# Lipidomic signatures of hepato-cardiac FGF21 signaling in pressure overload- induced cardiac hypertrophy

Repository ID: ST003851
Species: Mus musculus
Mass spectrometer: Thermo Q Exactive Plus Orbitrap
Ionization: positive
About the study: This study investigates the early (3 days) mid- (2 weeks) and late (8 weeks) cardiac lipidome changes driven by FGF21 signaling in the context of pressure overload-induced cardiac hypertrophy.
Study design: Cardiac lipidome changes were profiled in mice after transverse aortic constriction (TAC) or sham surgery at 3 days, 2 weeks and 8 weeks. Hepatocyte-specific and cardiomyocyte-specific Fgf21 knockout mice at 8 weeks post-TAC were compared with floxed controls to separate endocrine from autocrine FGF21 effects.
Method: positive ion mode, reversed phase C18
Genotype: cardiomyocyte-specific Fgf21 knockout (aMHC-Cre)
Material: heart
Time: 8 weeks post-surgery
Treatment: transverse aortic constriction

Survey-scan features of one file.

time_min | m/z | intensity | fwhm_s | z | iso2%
7.24 | 207.1129 | 5.9e5 | 72 | - | -
7.24 | 280.1655 | 5.7e5 | 27 | - | -
7.24 | 176.0709 | 5.4e5 | 25 | - | -
7.27 | 816.7197 | 9.4e5 | 55 | 1 | -
7.27 | 390.2769 | 9.3e5 | 8 | - | -
7.27 | 255.1815 | 6.0e5 | 44 | - | -
7.27 | 321.2536 | 6.0e5 | 34 | - | -
7.27 | 193.1450 | 5.9e5 | 45 | - | -
7.27 | 309.2172 | 4.8e5 | 32 | - | -
7.30 | 245.1941 | 5.9e5 | 42 | - | -
7.30 | 249.1791 | 5.2e5 | 47 | - | -
7.30 | 252.1820 | 5.0e5 | 40 | - | -
7.30 | 290.1863 | 4.9e5 | 28 | - | -
7.34 | 267.1703 | 9.0e5 | 65 | - | -
7.34 | 718.5759 | 7.7e5 | 25 | - | -
7.34 | 185.2013 | 5.7e5 | 56 | - | -
7.34 | 320.2445 | 5.6e5 | 51 | - | -
7.34 | 269.1972 | 5.4e5 | 38 | - | -
7.34 | 307.2128 | 4.8e5 | 15 | - | -
7.34 | 283.2016 | 4.6e5 | 9 | - | -
7.37 | 814.5605 | 9.0e5 | 19 | - | -
7.37 | 294.2651 | 5.9e5 | 29 | - | -
7.37 | 266.1386 | 5.4e5 | 82 | - | -
7.37 | 180.1133 | 5.2e5 | 17 | - | -
7.37 | 170.1653 | 5.2e5 | 19 | - | -
7.40 | 768.5460 | 9.1e5 | 13 | - | -
7.40 | 293.2165 | 7.0e5 | 420 | - | -
7.40 | 279.1703 | 6.2e5 | 29 | - | -
7.40 | 266.2055 | 6.0e5 | 74 | - | -
7.40 | 309.2284 | 5.7e5 | 51 | - | -
7.40 | 275.1866 | 5.3e5 | 21 | - | -
7.40 | 228.1786 | 5.2e5 | 32 | - | -
7.40 | 225.1234 | 5.0e5 | 29 | - | -
7.40 | 281.2223 | 4.7e5 | 21 | - | -
7.43 | 289.2022 | 6.0e5 | 47 | - | -
7.43 | 251.1390 | 6.0e5 | 50 | - | -
7.43 | 212.1475 | 5.2e5 | 25 | - | -
7.43 | 208.1527 | 5.1e5 | 29 | - | -
7.43 | 157.1700 | 5.0e5 | 17 | - | -
7.43 | 285.2365 | 4.9e5 | 21 | - | -
7.43 | 293.1859 | 4.7e5 | 11 | - | -
7.43 | 223.1554 | 4.5e5 | 17 | - | -
7.43 | 200.1839 | 4.4e5 | 15 | - | -
7.46 | 303.2179 | 6.3e5 | 82 | - | -
7.46 | 291.2542 | 5.8e5 | 70 | - | -
7.46 | 283.2128 | 5.5e5 | 67 | - | -
7.46 | 253.2386 | 5.5e5 | 23 | - | -
7.46 | 244.2019 | 5.4e5 | 53 | - | -
7.46 | 300.2069 | 5.0e5 | 111 | - | -
7.46 | 340.3938 | 4.9e5 | 29 | - | -
7.46 | 321.2761 | 4.7e5 | 15 | - | -
7.46 | 163.0867 | 4.7e5 | 35 | - | -
7.46 | 661.4935 | 4.5e5 | 37 | - | -
7.49 | 191.1395 | 9.5e5 | 61 | - | -
7.49 | 303.2542 | 5.5e5 | 68 | - | -
7.49 | 275.2118 | 5.4e5 | 57 | - | -
7.49 | 271.1652 | 5.1e5 | 15 | - | -
7.49 | 209.1844 | 4.7e5 | 27 | - | -
7.49 | 304.2383 | 4.6e5 | 23 | - | -
7.49 | 293.2447 | 4.5e5 | 17 | - | -
7.52 | 261.2154 | 5.4e5 | 51 | - | -
7.55 | 161.1155 | 5.1e5 | 107 | - | -
7.55 | 187.1231 | 4.4e5 | 31 | - | -
7.62 | 385.2737 | 8.4e5 | 12 | - | -
7.62 | 364.2609 | 4.6e5 | 12 | - | -
7.68 | 208.7712 | 6.1e5 | 8 | - | -
7.75 | 780.5915 | 6.9e5 | 8 | - | -
7.82 | 865.6438 | 8.7e5 | 8 | 1 | -
7.82 | 222.1681 | 5.8e5 | 18 | - | -
7.88 | 306.2175 | 8.6e5 | 31 | - | -
7.88 | 155.1544 | 4.8e5 | 29 | - | -
7.88 | 183.1573 | 4.5e5 | 27 | - | -
7.88 | 202.1803 | 4.0e5 | 21 | - | -
7.92 | 183.1211 | 4.7e5 | 25 | - | -
7.92 | 253.2103 | 3.8e5 | 31 | - | -
7.92 | 213.1679 | 3.7e5 | 21 | - | -
7.95 | 682.5413 | 8.7e5 | 9 | - | -
7.95 | 277.1546 | 5.3e5 | 23 | - | -
7.95 | 279.1702 | 4.9e5 | 17 | - | -
7.95 | 193.1450 | 4.5e5 | 16 | - | -
7.95 | 200.1838 | 4.2e5 | 15 | - | -
7.95 | 180.1132 | 3.7e5 | 16 | - | -
7.98 | 269.2222 | 5.9e5 | 19 | - | -
7.98 | 289.2386 | 5.2e5 | 27 | - | -
7.98 | 162.1121 | 5.0e5 | 52 | - | -
7.98 | 209.1761 | 4.9e5 | 23 | - | -
7.98 | 157.1700 | 4.8e5 | 23 | - | -
7.98 | 291.2542 | 4.5e5 | 23 | - | -
7.98 | 242.2056 | 4.4e5 | 27 | - | -
7.98 | 185.1730 | 4.4e5 | 25 | - | -
7.98 | 289.2022 | 4.3e5 | 31 | - | -
7.98 | 290.1862 | 4.1e5 | 25 | - | -
7.98 | 275.2117 | 4.0e5 | 17 | - | -
8.01 | 271.1651 | 4.5e5 | 29 | - | -
8.01 | 228.1786 | 4.5e5 | 15 | - | -
8.01 | 253.2216 | 4.3e5 | 27 | - | -
8.01 | 245.1941 | 4.1e5 | 14 | - | -
8.01 | 285.1808 | 3.4e5 | 16 | - | -
8.04 | 840.5765 | 6.9e5 | 13 | - | -
8.04 | 822.6013 | 6.2e5 | 13 | - | -
8.07 | 987.7501 | 4.8e5 | 8 | - | -
8.07 | 309.2171 | 3.7e5 | 15 | - | -
8.11 | 780.5896 | 8.9e5 | 8 | - | -
8.11 | 818.6400 | 6.3e5 | 8 | - | -
8.11 | 706.5766 | 5.6e5 | 16 | - | -
8.11 | 256.1907 | 4.4e5 | 16 | - | -
8.11 | 253.2385 | 4.3e5 | 19 | - | -
8.11 | 276.1706 | 3.8e5 | 17 | - | -
8.14 | 223.1552 | 3.9e5 | 21 | - | -
8.17 | 194.1370 | 5.7e5 | 45 | - | -
8.17 | 170.1370 | 4.8e5 | 16 | - | -
8.24 | 795.6087 | 5.8e5 | 18 | - | -
8.27 | 651.5122 | 9.3e5 | 10 | - | -
8.27 | 685.6249 | 4.7e5 | 16 | - | -
8.30 | 814.5349 | 9.4e5 | 24 | - | -
8.30 | 778.5765 | 7.7e5 | 10 | - | -
8.30 | 868.6537 | 6.6e5 | 14 | - | -
8.33 | 1031.7550 | 4.4e5 | 14 | - | -
8.40 | 285.3344 | 3.8e5 | 10 | - | -
8.43 | 180.1133 | 5.2e5 | 24 | - | -
8.47 | 862.6329 | 9.8e5 | 12 | - | -
8.47 | 858.5995 | 5.8e5 | 8 | - | -
8.47 | 320.2445 | 5.1e5 | 27 | - | -
8.47 | 244.2019 | 4.8e5 | 17 | - | -
8.47 | 309.2171 | 4.8e5 | 15 | - | -
8.47 | 170.1653 | 4.8e5 | 23 | - | -
8.47 | 152.1435 | 4.6e5 | 13 | - | -
8.47 | 256.1908 | 4.6e5 | 19 | - | -
8.47 | 321.2536 | 4.4e5 | 27 | - | -
8.50 | 178.1591 | 5.9e5 | 25 | - | -
8.50 | 262.1994 | 5.7e5 | 23 | - | -
8.50 | 275.2118 | 5.4e5 | 17 | - | -
8.50 | 314.2225 | 5.2e5 | 19 | - | -
8.50 | 266.1386 | 5.0e5 | 25 | - | -
8.50 | 281.2222 | 4.9e5 | 23 | - | -
8.50 | 261.2424 | 4.8e5 | 37 | - | -
8.50 | 193.1450 | 4.7e5 | 33 | - | -
8.50 | 200.1839 | 4.7e5 | 17 | - | -
8.50 | 321.2761 | 4.6e5 | 15 | - | -
8.50 | 161.1155 | 4.5e5 | 56 | - | -
8.50 | 183.1212 | 4.5e5 | 21 | - | -
8.50 | 269.1971 | 4.5e5 | 27 | - | -
8.50 | 293.1971 | 4.4e5 | 13 | - | -
8.50 | 255.1814 | 4.3e5 | 50 | - | -
8.50 | 702.6235 | 4.2e5 | 37 | - | -
8.50 | 243.1857 | 4.2e5 | 19 | - | -
8.50 | 265.1659 | 4.1e5 | 17 | - | -
8.53 | 192.1384 | 9.7e5 | 25 | - | -
8.53 | 222.1679 | 6.7e5 | 23 | - | -
8.53 | 201.1388 | 6.4e5 | 233 | - | -
8.53 | 220.1334 | 6.0e5 | 19 | - | -
8.53 | 261.1234 | 5.9e5 | 25 | - | -
8.53 | 309.2283 | 5.4e5 | 12 | - | -
8.53 | 213.1680 | 5.4e5 | 23 | - | -
8.53 | 322.2124 | 5.0e5 | 17 | - | -
8.53 | 261.2154 | 4.9e5 | 23 | - | -
8.53 | 202.1803 | 4.6e5 | 17 | - | -
8.53 | 269.1760 | 4.1e5 | 17 | - | -
8.56 | 764.5605 | 7.1e5 | 9 | - | -
8.56 | 180.1020 | 5.8e5 | 60 | - | -
8.56 | 251.1390 | 5.2e5 | 31 | - | -
8.56 | 185.2013 | 5.1e5 | 21 | - | -
8.56 | 183.1574 | 4.8e5 | 19 | - | -
8.56 | 291.2066 | 4.7e5 | 13 | - | -
8.56 | 249.1791 | 4.5e5 | 25 | - | -
8.59 | 283.2128 | 5.5e5 | 25 | - | -
8.59 | 271.1651 | 5.3e5 | 19 | - | -
8.59 | 290.1862 | 4.9e5 | 13 | - | -
8.59 | 237.1234 | 4.6e5 | 60 | - | -
8.65 | 185.0768 | 7.8e5 | 8 | - | -
8.65 | 749.5899 | 6.3e5 | 8 | - | -
8.65 | 1013.7655 | 5.8e5 | 8 | - | -
8.65 | 833.6388 | 5.3e5 | 8 | - | -
8.65 | 162.0914 | 5.1e5 | 113 | - | -
8.69 | 1038.7599 | 4.1e5 | 8 | - | -
8.75 | 824.5589 | 5.2e5 | 12 | - | -
8.75 | 253.2103 | 4.9e5 | 40 | - | -
8.79 | 638.6092 | 7.7e5 | 69 | - | -
8.79 | 285.3344 | 5.3e5 | 21 | - | -
8.88 | 983.8763 | 7.7e5 | 47 | - | -
8.94 | 162.1122 | 6.4e5 | 46 | - | -
8.97 | 224.1838 | 6.2e5 | 55 | - | -
8.97 | 984.8799 | 5.3e5 | 8 | - | -
8.97 | 161.1156 | 4.9e5 | 21 | - | -
9.00 | 157.1700 | 5.1e5 | 23 | - | -
9.04 | 822.6016 | 8.9e5 | 8 | - | -
9.07 | 185.1731 | 5.7e5 | 55 | - | -
9.07 | 293.1971 | 5.4e5 | 21 | - | -
9.07 | 208.1527 | 4.9e5 | 40 | - | -
9.07 | 183.1212 | 4.9e5 | 17 | - | -
9.07 | 256.1909 | 4.5e5 | 13 | - | -
9.07 | 213.1235 | 4.5e5 | 15 | - | -
9.07 | 617.4672 | 4.3e5 | 8 | - | -
9.10 | 251.1390 | 5.9e5 | 7 | - | -
9.10 | 180.1133 | 5.1e5 | 44 | - | -
9.10 | 290.1862 | 5.0e5 | 32 | - | -
9.13 | 796.6228 | 9.6e5 | 15 | - | -
9.13 | 194.1371 | 5.9e5 | 17 | - | -
9.13 | 293.1859 | 5.2e5 | 17 | - | -
9.13 | 187.1232 | 4.9e5 | 79 | - | -
